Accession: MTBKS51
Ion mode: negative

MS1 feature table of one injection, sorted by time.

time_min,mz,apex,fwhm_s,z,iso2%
15.72,220.833,9.4e0,4,-,-
15.73,174.868,1.9e1,7,-,-
15.73,742.466,1.3e1,3,-,-
15.73,667.494,1.1e1,5,-,-
15.74,925.214,2.0e1,5,-,-
15.74,714.565,1.3e1,4,-,-
15.75,495.323,9.1e0,3,-,-
15.75,1107.426,7.1e0,3,-,-
15.75,807.480,1.9e1,4,-,-
15.75,123.904,1.0e1,8,-,-
15.76,853.481,2.1e1,5,-,-
15.76,888.530,1.8e1,6,-,-
15.76,926.234,1.4e1,3,-,-
15.76,294.187,6.1e0,3,-,-
15.77,485.352,3.5e1,4,-,-
15.77,198.858,2.2e1,4,-,-
15.77,853.464,1.9e1,4,-,-
15.77,197.858,1.7e1,10,-,-
15.78,184.862,2.5e1,6,-,-
15.78,915.590,1.3e1,4,-,-
15.78,699.491,1.1e1,4,-,-
15.79,183.858,1.6e1,8,-,-
15.80,114.935,3.1e1,18,-,-
15.80,118.931,2.5e1,4,-,-
15.80,1015.517,2.4e1,4,-,-
15.81,949.572,2.5e1,6,-,-
15.81,145.926,9.9e0,9,-,-
15.82,357.159,3.2e1,3,-,-
15.82,356.165,1.7e1,3,-,-
15.83,234.822,2.7e1,8,-,-
15.84,293.177,3.8e1,10,-,-
15.84,409.275,3.6e1,6,-,-
15.84,201.852,2.5e1,4,-,-
15.84,310.747,1.8e1,5,-,-
15.84,141.925,9.1e0,3,-,-
15.85,807.450,2.3e1,6,-,-
15.85,962.578,2.0e1,9,1,-
15.86,210.819,8.9e0,4,-,-
15.86,887.555,3.4e1,5,-,-
15.87,914.593,3.8e1,17,-,-
